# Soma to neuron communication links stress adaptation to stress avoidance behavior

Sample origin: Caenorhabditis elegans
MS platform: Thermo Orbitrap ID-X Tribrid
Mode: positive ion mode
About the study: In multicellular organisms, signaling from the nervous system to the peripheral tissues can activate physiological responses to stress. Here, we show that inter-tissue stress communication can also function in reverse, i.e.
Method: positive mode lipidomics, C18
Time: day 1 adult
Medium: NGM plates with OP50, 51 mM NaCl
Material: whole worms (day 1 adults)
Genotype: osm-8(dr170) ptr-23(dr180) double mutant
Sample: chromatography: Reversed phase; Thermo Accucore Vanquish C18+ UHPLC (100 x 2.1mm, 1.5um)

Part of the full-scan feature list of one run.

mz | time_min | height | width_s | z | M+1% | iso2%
355.284 | 5.23 | 1.2e6 | 8 | 1 | 24 | -
377.266 | 5.23 | 5.1e5 | 8 | - | - | -
400.342 | 5.23 | 4.2e5 | 9 | - | - | -
864.573 | 5.23 | 3.9e5 | 52 | 1 | 51 | -
512.394 | 5.23 | 3.8e5 | 6 | - | - | -
785.516 | 5.26 | 2.3e5 | 12 | - | - | -
746.496 | 5.26 | 1.8e5 | 12 | - | - | -
758.532 | 5.28 | 2.8e5 | 30 | 1 | 51 | -
748.491 | 5.28 | 2.6e5 | 11 | 1 | 37 | -
772.491 | 5.28 | 2.4e5 | 8 | - | - | -
540.498 | 5.31 | 1.5e6 | 6 | 1 | 39 | -
866.554 | 5.31 | 2.8e5 | 12 | - | - | -
378.248 | 5.31 | 2.1e5 | 161 | - | - | -
850.560 | 5.31 | 1.7e5 | 20 | 1 | 57 | -
412.378 | 5.33 | 7.5e5 | 6 | 1 | 28 | -
368.425 | 5.33 | 4.6e5 | 11 | 1 | 27 | -
772.512 | 5.33 | 3.0e5 | 17 | 1 | 47 | -
327.141 | 5.33 | 1.8e5 | 52 | - | - | -
455.225 | 5.33 | 1.8e5 | 17 | - | - | -
778.522 | 5.33 | 1.6e5 | 12 | - | - | -
381.297 | 5.36 | 1.3e6 | 6 | - | - | -
359.315 | 5.36 | 6.7e5 | 8 | 1 | 21 | -
819.024 | 5.36 | 3.2e5 | 9 | 2 | 75 | -
341.305 | 5.36 | 3.0e5 | 9 | - | - | -
415.194 | 5.36 | 2.2e5 | 9 | - | - | -
357.152 | 5.36 | 2.2e5 | 9 | - | - | -
459.220 | 5.36 | 2.1e5 | 11 | - | - | -
463.301 | 5.36 | 2.1e5 | 8 | - | - | -
399.199 | 5.36 | 2.1e5 | 12 | - | - | -
376.342 | 5.36 | 1.7e5 | 8 | - | - | -
766.501 | 5.36 | 1.7e5 | 11 | - | - | -
471.220 | 5.36 | 1.7e5 | 8 | - | - | -
499.251 | 5.36 | 1.5e5 | 18 | - | - | -
403.194 | 5.36 | 1.5e5 | 14 | - | - | -
397.183 | 5.38 | 2.6e5 | 12 | - | - | -
783.536 | 5.41 | 2.1e5 | 53 | - | - | -
767.493 | 5.43 | 6.4e5 | 8 | - | - | -
766.825 | 5.43 | 6.1e5 | 8 | - | - | -
794.533 | 5.43 | 5.3e5 | 12 | 1 | 42 | -
813.547 | 5.43 | 4.3e5 | 15 | - | - | -
